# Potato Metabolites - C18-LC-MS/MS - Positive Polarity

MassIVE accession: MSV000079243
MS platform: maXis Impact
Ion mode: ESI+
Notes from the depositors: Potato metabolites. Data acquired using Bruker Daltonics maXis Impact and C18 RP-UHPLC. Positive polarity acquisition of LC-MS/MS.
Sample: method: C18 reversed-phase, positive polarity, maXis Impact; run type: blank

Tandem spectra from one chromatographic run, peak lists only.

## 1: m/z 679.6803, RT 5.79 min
strong (>30%): 622.030
medium (5-30%): 84.043 136.075 173.127 189.106 323.222 375.309 443.012 486.916 513.471 540.002 594.108 623.039 646.379

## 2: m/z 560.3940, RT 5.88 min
strong (>30%): 560.392
medium (5-30%): 102.055 141.997 171.082 236.915 300.924 355.883 401.297 423.082 450.839
weak (<5%): 115.037 324.950 484.129 558.132

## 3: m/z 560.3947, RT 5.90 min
strong (>30%): 560.394
medium (5-30%): 129.102 171.001 177.102 212.890 270.931 288.926 334.958 369.384 370.968 385.043 400.875 490.978 508.253

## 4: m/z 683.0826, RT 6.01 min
strong (>30%): 622.029
medium (5-30%): 85.032 141.070 185.062 230.091 394.981 476.000 539.996 573.989 623.034 624.029 654.898
weak (<5%): 301.877 534.993

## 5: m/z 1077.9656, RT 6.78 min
strong (>30%): 116.071
medium (5-30%): 86.100 97.038 120.084 121.083 136.076 177.099 187.142 229.152 301.113 315.218 422.216 1038.438 1077.973

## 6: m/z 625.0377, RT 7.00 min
strong (>30%): 622.029 623.031
medium (5-30%): 477.987 540.005
weak (<5%): 331.950 351.958 393.968 413.976 415.972 455.985 475.992 476.994 541.008 558.017

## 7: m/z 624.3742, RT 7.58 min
strong (>30%): 622.028
medium (5-30%): 477.987 540.005 558.018
weak (<5%): 331.954 393.971 413.977 415.971 455.986 475.995 541.005

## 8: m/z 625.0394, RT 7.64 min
strong (>30%): 622.028 623.032
medium (5-30%): 477.988 540.006 558.015
weak (<5%): 329.957 351.956 393.970 413.979 415.974 455.987 475.992 541.008 559.015

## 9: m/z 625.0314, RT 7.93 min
strong (>30%): 622.028 623.032
medium (5-30%): 475.992 477.987 540.005 558.016
weak (<5%): 269.934 289.944 331.950 393.970 413.975 415.972 455.984 541.009

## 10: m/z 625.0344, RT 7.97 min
strong (>30%): 622.029 623.031
medium (5-30%): 331.952 455.985 477.988 540.005 558.016
weak (<5%): 287.947 393.968 413.979 415.972 475.993 541.009 559.021

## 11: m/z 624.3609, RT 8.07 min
strong (>30%): 622.029
medium (5-30%): 477.989 540.006 558.016
weak (<5%): 331.953 351.961 393.969 413.975 415.970 455.987 475.994 541.012

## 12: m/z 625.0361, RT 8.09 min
strong (>30%): 622.028 623.031
medium (5-30%): 393.971 455.988 477.989 540.005 558.016
weak (<5%): 289.940 331.953 351.961 413.976 415.972 475.993 541.009

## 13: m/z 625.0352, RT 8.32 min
strong (>30%): 622.029 623.030
medium (5-30%): 475.994 477.989 540.005 541.007 558.017
weak (<5%): 331.955 351.960 393.971 415.972 455.984 457.985 559.019

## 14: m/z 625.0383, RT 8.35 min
strong (>30%): 622.029 623.030
medium (5-30%): 393.971 455.984 475.993 477.990 540.003 541.008 558.018
weak (<5%): 289.939 331.955 351.957 413.976 415.973

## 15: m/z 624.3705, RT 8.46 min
strong (>30%): 622.029
medium (5-30%): 393.970 475.991 477.989 540.006 558.017
weak (<5%): 289.942 331.954 351.960 413.977 415.970 455.987 541.007

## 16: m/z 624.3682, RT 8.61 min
strong (>30%): 622.028
medium (5-30%): 477.987 540.004
weak (<5%): 331.955 351.960 393.970 413.977 415.970 455.986 475.992 541.005 558.015

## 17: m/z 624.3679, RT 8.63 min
strong (>30%): 622.028
medium (5-30%): 477.987 540.006
weak (<5%): 289.943 331.955 393.969 413.974 415.969 455.985 475.993 541.009 558.017

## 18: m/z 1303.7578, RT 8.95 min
strong (>30%): 664.622 665.622
medium (5-30%): 115.040 127.045 204.086 295.108 298.280 367.393 551.034 579.375 664.723 665.869 666.652 761.223

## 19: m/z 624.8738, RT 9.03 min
strong (>30%): 622.028 623.030
medium (5-30%): 477.987 540.005 558.013
weak (<5%): 393.969 413.977 415.972 455.987 475.993 541.008

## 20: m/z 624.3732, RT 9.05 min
strong (>30%): 622.029
medium (5-30%): 477.987 540.006 558.014
weak (<5%): 331.952 351.956 393.969 413.974 415.972 455.987 475.991 541.011

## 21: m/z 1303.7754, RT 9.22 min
strong (>30%): 664.622 665.629
medium (5-30%): 126.053 163.069 186.075 204.084 261.038 384.370 665.859 666.627 922.497 925.858 1003.545 1109.854

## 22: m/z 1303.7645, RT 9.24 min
strong (>30%): 664.623 665.626
medium (5-30%): 143.023 163.056 168.067 186.070 194.024 203.946 204.084 460.401 853.844 911.095 1061.728 1271.581

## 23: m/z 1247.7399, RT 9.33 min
strong (>30%): 650.610 651.611
medium (5-30%): 121.099 162.076 261.038 598.135 648.053 650.840 652.609 812.676 1030.340 1107.531 1108.901 1247.747

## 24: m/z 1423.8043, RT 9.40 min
strong (>30%): 261.033 598.138 664.621 665.625
medium (5-30%): 162.074 175.063 599.148 646.617 760.190 761.187 1261.754 1262.763 1263.787 1423.817

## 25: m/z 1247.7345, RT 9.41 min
strong (>30%): 162.075 598.136 650.608 651.609
medium (5-30%): 145.055 261.040 262.042 280.267 599.115 652.613 664.630 875.446 1211.397 1247.741

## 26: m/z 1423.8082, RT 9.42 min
strong (>30%): 598.132 664.623 665.624
medium (5-30%): 162.076 261.037 280.270 324.126 666.630 667.624 760.206 967.499 1261.757 1262.753 1423.792

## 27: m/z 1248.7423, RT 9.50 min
strong (>30%): 650.604 651.607
medium (5-30%): 162.078 260.059 261.035 283.112 298.264 459.045 486.170 598.135 652.620 653.620 1246.822 1248.739

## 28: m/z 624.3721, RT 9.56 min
strong (>30%): 622.028
medium (5-30%): 477.987 540.004 558.016
weak (<5%): 289.942 331.952 393.968 413.975 415.974 455.987 475.992

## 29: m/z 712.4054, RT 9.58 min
strong (>30%): 162.075 261.038 664.625 665.625 666.637
medium (5-30%): 85.036 144.064 262.047 262.255 280.265 281.270 599.143 622.022 647.600

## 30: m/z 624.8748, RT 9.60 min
strong (>30%): 622.028
medium (5-30%): 540.006 623.032
weak (<5%): 393.969 413.977 415.972 455.988 475.993 477.988 541.002 558.017

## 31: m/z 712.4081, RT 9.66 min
strong (>30%): 162.074 261.036 664.622 665.624
medium (5-30%): 144.070 163.061 262.039 280.263 281.265 298.280 599.134 646.620 666.628 667.643

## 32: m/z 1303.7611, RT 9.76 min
strong (>30%): 664.622 665.622 666.625
medium (5-30%): 145.048 204.085 205.096 229.073 263.233 263.256 281.272 647.619 665.238 1101.691 1290.547

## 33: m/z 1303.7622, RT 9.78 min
strong (>30%): 664.624 665.627
medium (5-30%): 145.051 186.078 204.086 205.088 262.247 280.268 325.110 640.156 654.064 666.638 678.643 1300.086

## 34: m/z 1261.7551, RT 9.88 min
strong (>30%): 664.623 665.630
medium (5-30%): 162.075 162.113 186.072 261.035 262.253 298.269 339.105 598.135 622.573 864.555 1101.379 1261.757

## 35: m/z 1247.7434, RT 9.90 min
strong (>30%): 162.076 650.607 651.608 1247.744
medium (5-30%): 127.039 227.085 246.239 261.038 455.397 598.128 608.554 652.617 664.631 1151.446

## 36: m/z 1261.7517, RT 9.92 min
strong (>30%): 664.625 665.627
medium (5-30%): 162.079 163.060 204.081 261.034 338.114 366.140 598.141 599.156 600.145 651.621 666.635 1261.746

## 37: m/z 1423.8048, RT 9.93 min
strong (>30%): 261.038 598.140 664.621 665.625 1423.814
medium (5-30%): 162.077 437.074 664.532 666.632 760.189 761.188 1261.762 1262.760 1263.778

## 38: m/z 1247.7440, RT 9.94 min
strong (>30%): 650.606 651.612
medium (5-30%): 162.076 163.062 261.036 262.044 280.282 437.058 598.137 608.561 652.623 653.676 691.907 1247.754

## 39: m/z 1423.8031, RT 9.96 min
strong (>30%): 664.626 665.627
medium (5-30%): 162.076 261.037 324.127 598.138 599.140 666.630 760.191 761.174 1261.754 1262.745 1423.810
weak (<5%): 437.066

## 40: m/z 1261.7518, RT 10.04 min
strong (>30%): 664.622 665.625
medium (5-30%): 91.040 95.089 144.066 168.065 295.108 298.270 431.181 437.164 575.982 652.205 1089.986 1261.763

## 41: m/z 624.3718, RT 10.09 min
strong (>30%): 622.028
medium (5-30%): 393.970 477.986 540.005 558.014
weak (<5%): 331.952 415.973 455.986 475.994 541.005

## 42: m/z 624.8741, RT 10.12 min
strong (>30%): 622.029
medium (5-30%): 477.988 540.006 558.015 623.033
weak (<5%): 331.954 393.969 413.975 415.970 455.990 475.993 541.005

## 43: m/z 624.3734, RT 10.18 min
strong (>30%): 622.029
medium (5-30%): 477.988 540.004 558.015
weak (<5%): 331.951 393.971 413.975 415.974 455.986 457.985 475.990 541.008

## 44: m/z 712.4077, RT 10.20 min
strong (>30%): 162.076 261.035 664.624 665.627
medium (5-30%): 98.985 137.096 144.068 245.225 262.252 280.260 298.275 598.139 646.612 666.632

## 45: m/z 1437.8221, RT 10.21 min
strong (>30%): 162.078 261.039 678.637 679.643 1275.769
medium (5-30%): 97.032 298.277 437.088 598.148 664.620 680.658 760.179 760.218 1276.764

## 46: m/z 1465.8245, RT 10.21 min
strong (>30%): 664.627 665.631
medium (5-30%): 138.054 144.061 162.084 163.060 168.078 186.079 204.086 247.066 366.131 666.631 667.651 1102.337

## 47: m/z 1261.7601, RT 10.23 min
strong (>30%): 664.624
medium (5-30%): 97.034 133.042 144.066 162.078 163.068 261.036 262.036 574.209 598.138 664.864 665.626 666.625 1261.745

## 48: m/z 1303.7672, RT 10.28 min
strong (>30%): 664.622 665.628
medium (5-30%): 109.096 163.061 186.072 204.084 665.557 666.631 1085.370 1303.756
weak (<5%): 138.056 247.101 260.094 263.235

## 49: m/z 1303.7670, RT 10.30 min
strong (>30%): 664.623 665.625
medium (5-30%): 115.048 186.074 204.086 205.092 261.043 280.264 298.272 633.696 662.161 664.715 666.630
weak (<5%): 324.131

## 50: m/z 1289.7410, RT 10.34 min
strong (>30%): 650.605 651.610
medium (5-30%): 91.048 169.080 181.051 204.092 261.037 281.258 598.167 652.614 664.618 664.630 1159.557 1198.037

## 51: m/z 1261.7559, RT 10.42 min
strong (>30%): 664.621 665.630
medium (5-30%): 162.075 163.064 261.031 262.250 280.261 598.129 666.634 666.685 825.520 911.173 957.223 1261.749

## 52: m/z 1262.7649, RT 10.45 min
strong (>30%): 664.623 665.625
medium (5-30%): 162.076 230.131 261.035 298.278 419.052 598.139 599.151 600.153 646.598 666.629 678.636 924.631

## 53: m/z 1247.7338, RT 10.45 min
strong (>30%): 650.607 651.605
medium (5-30%): 103.039 126.059 162.075 204.088 261.038 298.285 598.139 599.131 648.638 652.616 664.631 1247.735

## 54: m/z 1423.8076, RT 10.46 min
strong (>30%): 664.623 665.626
medium (5-30%): 162.076 261.036 280.263 324.130 598.137 599.143 666.627 667.630 760.189 1261.759 1262.756 1423.811

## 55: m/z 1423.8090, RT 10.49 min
strong (>30%): 598.137 664.622 665.624
medium (5-30%): 162.078 261.035 324.126 437.076 599.139 666.627 760.187 1261.747 1262.754 1263.767 1423.801

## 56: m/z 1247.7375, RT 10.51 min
strong (>30%): 650.606 651.609
medium (5-30%): 127.043 162.075 177.018 261.032 280.263 437.069 598.142 608.547 609.573 652.620 1164.579 1247.725

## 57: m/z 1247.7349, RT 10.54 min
strong (>30%): 650.607 651.616
medium (5-30%): 162.075 163.057 261.038 280.268 324.139 338.114 598.134 652.620 652.685 678.665 1112.055 1247.731

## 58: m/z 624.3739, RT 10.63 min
strong (>30%): 622.028
medium (5-30%): 475.992 477.989 540.006 558.017
weak (<5%): 289.943 331.953 393.969 415.973 455.986 541.009

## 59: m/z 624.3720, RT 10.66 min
strong (>30%): 622.028
medium (5-30%): 393.970 477.987 540.005 558.015
weak (<5%): 125.992 291.941 331.953 413.977 415.971 455.987 475.993 478.983 541.010

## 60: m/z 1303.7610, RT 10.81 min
strong (>30%): 664.622 665.626
medium (5-30%): 138.054 168.072 186.076 204.086 261.039 280.261 298.269 365.117 440.433 666.640 1100.686 1303.778

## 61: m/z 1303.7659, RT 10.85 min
strong (>30%): 664.624 665.626
medium (5-30%): 138.053 168.068 186.074 187.077 204.083 662.587 666.637
weak (<5%): 125.125 126.063 163.060 264.244 1085.336

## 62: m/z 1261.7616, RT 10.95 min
strong (>30%): 664.623 665.627
medium (5-30%): 98.989 160.107 162.074 261.038 280.267 298.274 384.385 598.141 663.479 666.640 1085.956 1261.760

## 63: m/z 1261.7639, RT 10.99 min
strong (>30%): 162.075 664.622
medium (5-30%): 261.038 280.268 437.075 598.142 599.136 647.624 664.764 665.626 666.637 668.096 1053.914 1261.755

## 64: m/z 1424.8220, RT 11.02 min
strong (>30%): 261.039 664.626 665.632 1261.780
medium (5-30%): 162.074 163.075 324.129 437.099 598.142 665.716 666.633 760.195 1261.732 1262.755

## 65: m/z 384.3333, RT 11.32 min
strong (>30%): 384.332
medium (5-30%): 133.953 134.034 137.094 147.040 204.110 218.858 223.182 243.180 256.919 303.800 313.906 328.256 382.326

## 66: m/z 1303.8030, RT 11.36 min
strong (>30%): 664.632 665.635
medium (5-30%): 104.072 126.060 138.058 144.067 186.079 204.086 237.217 262.253 280.281 646.627 666.681 924.686

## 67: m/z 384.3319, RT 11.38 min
strong (>30%): 384.333
medium (5-30%): 113.015 121.002 129.081 133.018 133.046 145.045 205.123 253.121 272.924 281.111 316.132 365.170 382.367

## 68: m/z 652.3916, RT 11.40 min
strong (>30%): 138.055 186.077
medium (5-30%): 96.052 151.150 156.081 168.064 169.066 204.086 261.035 263.239 280.266 298.272 404.406 646.608

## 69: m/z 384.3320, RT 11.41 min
strong (>30%): 384.331
medium (5-30%): 107.088 109.068 127.034 129.056 137.092 148.030 172.992 229.955 249.977 265.230 324.910 339.350 382.334

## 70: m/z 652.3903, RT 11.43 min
strong (>30%): 138.055 186.076
medium (5-30%): 100.041 111.119 139.059 144.068 168.067 204.087 261.043 262.258 270.057 298.276 646.586 646.646

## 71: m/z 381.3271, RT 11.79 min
strong (>30%): 129.046 131.052 145.035 147.053 200.041 200.964 202.990 274.896 279.082 295.072 328.801 365.311 381.327
medium (5-30%): 218.979

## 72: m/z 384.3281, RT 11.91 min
strong (>30%): 384.329
medium (5-30%): 116.102 132.048 160.160 187.987 189.043 235.025 283.102 292.809 297.283 343.182
weak (<5%): 107.971 111.044 216.945

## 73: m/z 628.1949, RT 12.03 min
strong (>30%): 223.064 225.042 266.999 281.052 285.011 286.005 299.059 355.070 356.069 357.066 359.023 371.098
medium (5-30%): 224.063 341.015

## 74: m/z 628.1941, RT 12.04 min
strong (>30%): 223.064 285.008 299.060 355.071 356.072
medium (5-30%): 225.042 266.997 281.053 286.011 297.081 300.066 357.064 359.028 371.096

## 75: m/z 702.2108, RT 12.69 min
strong (>30%): 149.042 223.063 299.060 355.067 356.072
medium (5-30%): 207.025 281.049 285.004 286.011 357.062 360.028 372.102 373.086 429.086

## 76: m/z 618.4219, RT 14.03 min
strong (>30%): 413.974 477.988 540.005 558.006
medium (5-30%): 171.967 186.960 329.957 331.954 353.951 373.966 393.965 415.972 457.983 475.991
